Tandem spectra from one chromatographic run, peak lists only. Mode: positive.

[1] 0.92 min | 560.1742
119.9725:7;
122.0937:50;
140.1032:3;
188.0700:2;
197.0653:7;
202.0501:100;
203.0547:13;
220.0618:14;
224.0324:7;
293.0617:7;
315.9109:3;
381.1186:3

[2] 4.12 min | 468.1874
166.0826:10;
173.1287:10;
191.0691:10;
206.0828:11;
209.0799:11;
223.0891:11;
245.1037:10;
263.1139:53;
267.1172:13;
269.1331:11;
289.1310:10;
290.1626:12;
342.1548:29;
346.1620:13;
450.1800:22;
451.1891:10;
465.2096:11;
468.1907:100

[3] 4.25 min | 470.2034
123.0418:15;
142.0876:33;
156.0746:16;
169.1007:16;
207.0921:15;
209.0785:34;
221.1038:24;
233.1019:38;
247.1197:54;
267.1214:17;
290.1573:37;
291.1602:14;
318.1592:12;
344.1714:14;
347.1714:18;
467.2271:17;
468.1904:16;
470.2035:100

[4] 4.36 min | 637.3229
271.1430:2;
329.1535:1;
333.0636:3;
343.1655:35;
344.1727:100;
345.1761:22;
346.1786:3;
468.2491:2;
469.2561:17;
470.2592:7;
471.2610:1;
512.2397:13;
513.2413:5;
637.3232:40

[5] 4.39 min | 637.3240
209.0788:1;
271.1467:2;
311.0840:1;
325.1585:2;
329.1546:3;
333.0718:2;
337.1570:1;
343.1652:37;
344.1732:100;
345.1765:21;
346.1812:2;
355.1728:1;
468.2507:2;
469.2567:17;
470.2628:5;
512.2374:12;
513.2413:4;
637.3219:31

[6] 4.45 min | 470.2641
121.0616:6;
123.0388:6;
156.0766:14;
166.0870:14;
180.1007:16;
181.0840:7;
182.0914:8;
195.0936:6;
209.0796:12;
267.1194:12;
281.1362:7;
285.1627:8;
301.1522:9;
303.1711:7;
344.1691:14;
345.1819:100;
346.1838:35;
470.2640:56

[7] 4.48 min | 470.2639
83.0832:2;
123.0399:2;
126.0902:4;
156.0770:2;
166.0853:11;
178.0876:3;
180.1013:6;
209.0775:4;
223.0959:2;
272.1501:3;
285.1612:3;
301.1550:4;
303.1678:2;
344.1697:6;
345.1809:100;
346.1845:20;
347.1855:3;
470.2643:55

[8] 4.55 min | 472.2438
123.0398:4;
124.0752:5;
137.0581:2;
168.0663:6;
168.1015:8;
180.1018:100;
181.1037:9;
207.0964:2;
209.0770:4;
255.1192:3;
267.1171:3;
303.1701:16;
304.1724:4;
345.1461:5;
345.1789:3;
347.1593:22;
348.1614:2;
469.2500:4

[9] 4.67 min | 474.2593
123.0406:12;
137.0579:10;
151.0767:4;
168.1036:7;
180.1026:100;
181.0826:9;
181.1056:14;
197.0758:7;
209.0783:7;
251.1278:4;
255.1201:9;
267.1216:8;
269.1324:8;
271.1163:6;
283.1167:7;
326.1540:5;
326.6606:4;
347.1613:7

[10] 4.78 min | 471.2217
123.0412:8;
139.0074:4;
181.0865:3;
197.0797:6;
209.0797:8;
210.0790:4;
211.0955:3;
223.0954:3;
238.0757:4;
251.0894:3;
253.0938:11;
267.1195:5;
281.1021:3;
295.1546:3;
309.1270:3;
317.1517:3;
345.1454:100;
346.1468:14

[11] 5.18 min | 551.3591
123.0408:2;
126.0911:3;
137.0582:2;
137.0961:2;
166.0864:2;
299.1763:22;
300.1827:49;
301.1904:60;
302.1936:13;
303.1743:2;
303.1978:3;
424.2612:5;
425.2655:10;
426.2755:100;
427.2783:25;
428.2791:4;
549.3426:14;
551.3590:54

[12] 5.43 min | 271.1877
93.0713:5;
99.0797:4;
107.0840:7;
109.0617:6;
111.0441:8;
121.0626:4;
121.1016:13;
123.0795:11;
137.0954:9;
139.0035:7;
149.1325:4;
153.0924:4;
169.0854:6;
173.0952:5;
175.1477:4;
183.0373:4;
195.1365:5;
271.1886:100

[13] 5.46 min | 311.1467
119.0820:7;
123.0418:16;
123.0795:23;
131.0863:7;
133.0668:6;
145.1017:6;
151.1128:7;
157.0195:9;
163.1108:7;
171.1178:8;
181.0824:14;
221.1109:7;
230.0369:100;
231.0443:74;
232.0351:30;
233.0421:8;
309.1230:6;
309.1667:6

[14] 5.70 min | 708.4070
115.0879:3;
137.0572:5;
146.0597:11;
181.0840:5;
197.0741:4;
198.1829:6;
209.0776:3;
255.1191:4;
285.1360:6;
321.1544:5;
411.2104:3;
421.1882:3;
438.2149:4;
455.2260:3;
466.2109:16;
467.2175:4;
705.4069:18;
708.4075:100

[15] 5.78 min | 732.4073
97.0635:6;
123.0414:10;
146.0600:5;
179.1041:5;
181.0838:7;
193.0833:6;
195.0988:6;
197.0773:11;
209.0786:12;
222.1840:6;
237.1085:7;
255.1204:7;
283.1183:5;
321.1583:5;
329.1568:7;
415.1922:5;
466.2100:13;
732.4077:100

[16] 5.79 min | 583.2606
123.0425:13;
137.0560:27;
181.0849:19;
193.0808:12;
195.1018:11;
197.0785:17;
209.0791:21;
211.0955:13;
223.0925:20;
239.0880:12;
267.1214:13;
295.1495:15;
297.1240:100;
298.1255:33;
299.1386:13;
309.1322:12;
558.0168:22;
583.2562:77

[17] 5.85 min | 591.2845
123.0406:14;
137.0570:13;
146.0626:14;
180.1013:100;
180.1375:12;
181.0844:15;
197.0769:15;
203.0805:8;
235.1300:8;
237.1092:8;
271.1176:8;
301.1524:7;
303.1696:27;
323.1457:8;
329.1559:13;
345.1820:7;
470.2614:14;
591.2864:7

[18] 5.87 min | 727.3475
97.0640:10;
123.0406:14;
123.0800:12;
137.0562:9;
180.1012:100;
181.0828:9;
181.1067:11;
207.0912:35;
208.0957:10;
209.0789:14;
235.0972:10;
235.1301:11;
237.1111:12;
251.1234:9;
329.1582:11;
369.1893:9;
377.1545:23;
405.1628:10

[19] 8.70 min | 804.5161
123.0413:6;
123.0793:5;
137.0577:5;
181.0836:5;
193.0839:4;
197.0807:8;
209.0794:5;
211.0938:4;
223.0963:4;
237.1114:4;
255.1219:5;
329.1591:4;
385.1858:4;
387.2036:5;
415.1983:6;
425.2175:4;
441.2124:4;
804.5166:100

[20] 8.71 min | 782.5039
123.0421:5;
123.0803:3;
133.0864:3;
137.0583:4;
144.0776:2;
181.0845:4;
197.0794:4;
230.1138:5;
237.1128:2;
253.1038:3;
255.1229:3;
295.1534:2;
329.1569:3;
355.2642:6;
403.1948:4;
425.2188:2;
779.4097:2;
782.5043:100

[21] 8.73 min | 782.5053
123.0414:8;
137.0572:5;
139.0748:5;
177.1131:4;
181.0856:7;
195.1004:7;
197.0809:7;
221.1167:4;
230.1140:14;
237.1109:7;
253.0994:4;
255.1196:6;
267.1223:6;
355.2642:6;
357.2816:4;
403.2050:4;
411.3403:4;
782.5023:100

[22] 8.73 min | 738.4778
89.0601:2;
123.0408:2;
123.0796:2;
133.0860:2;
137.0587:2;
144.0787:1;
169.0851:2;
193.0848:2;
195.0997:1;
197.0782:2;
209.0791:2;
223.0946:3;
237.1093:2;
255.1199:2;
267.1204:2;
395.1650:2;
403.1978:3;
738.4776:100

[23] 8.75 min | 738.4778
89.0585:2;
123.0409:4;
123.0798:2;
133.0862:2;
137.0582:2;
181.0835:2;
195.1001:2;
197.0782:3;
209.0783:2;
223.0959:2;
237.1091:2;
251.1241:2;
255.1207:2;
283.1132:2;
329.1586:2;
397.1835:1;
421.2531:2;
738.4770:100

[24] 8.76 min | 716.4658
89.0595:2;
123.0422:3;
123.0807:1;
133.0865:3;
137.0570:1;
181.0810:1;
195.0991:2;
197.0781:3;
209.0775:2;
223.0928:1;
237.1125:2;
255.1218:2;
329.1606:1;
341.1562:1;
369.1884:1;
399.2038:1;
403.1945:2;
716.4636:100

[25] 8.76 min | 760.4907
123.0419:12;
123.0818:7;
137.0571:9;
179.0692:7;
181.0846:11;
195.0986:6;
197.0797:12;
209.0769:10;
237.1107:9;
255.1225:12;
269.1363:7;
329.1585:8;
385.1866:8;
399.2003:8;
403.1968:7;
443.2248:8;
716.4548:6;
760.4896:100

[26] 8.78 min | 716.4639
97.0646:2;
123.0418:6;
123.0801:3;
137.0552:5;
181.0852:3;
195.1018:4;
197.0799:5;
209.0787:3;
237.1120:4;
255.1200:4;
267.1227:3;
329.1588:4;
369.1912:3;
385.1870:4;
387.1983:3;
397.1848:3;
427.2318:2;
716.4638:100

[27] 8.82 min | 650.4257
123.0414:4;
123.0817:1;
133.0851:2;
137.0576:2;
137.0957:2;
181.0852:2;
193.0837:2;
195.1015:2;
197.0800:2;
209.0791:2;
237.1106:2;
255.1215:2;
295.1153:1;
329.1588:4;
341.1576:2;
377.2255:1;
647.4396:1;
650.4230:100

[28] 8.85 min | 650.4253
123.0420:10;
123.0815:3;
137.0582:5;
181.0847:5;
195.1010:3;
197.0793:6;
209.0788:6;
211.0961:4;
223.0961:4;
237.1109:3;
255.1208:5;
323.1474:3;
329.1586:9;
341.1588:4;
387.2034:3;
647.3447:3;
647.4495:4;
650.4249:100

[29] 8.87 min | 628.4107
123.0419:13;
123.0792:6;
137.0578:9;
169.0850:5;
179.1051:5;
181.0840:8;
183.0645:5;
197.0792:8;
209.0788:6;
237.1132:5;
255.1206:8;
267.1227:5;
313.1616:5;
323.1455:7;
329.1574:12;
341.1574:7;
625.0447:5;
628.4099:100

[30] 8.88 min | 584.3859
123.0416:4;
123.0805:3;
133.0853:3;
179.0682:3;
181.0844:5;
183.0631:3;
193.0831:2;
195.0995:3;
197.0780:2;
209.0789:4;
223.0953:2;
255.1208:3;
281.1335:2;
323.1490:3;
329.1575:4;
341.1600:3;
558.0183:4;
584.3840:100

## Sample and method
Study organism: Homo sapiens
Acquired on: maXis
Study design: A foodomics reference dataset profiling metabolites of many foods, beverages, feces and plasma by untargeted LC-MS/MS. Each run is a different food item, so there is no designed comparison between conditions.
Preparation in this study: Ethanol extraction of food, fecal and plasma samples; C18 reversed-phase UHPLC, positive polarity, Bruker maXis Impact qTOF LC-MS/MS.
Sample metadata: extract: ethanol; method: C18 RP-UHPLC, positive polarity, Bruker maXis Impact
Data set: CIAO C18-LC-MS/MS Positive Polarity
Tags: fecal, plasma, food
MassIVE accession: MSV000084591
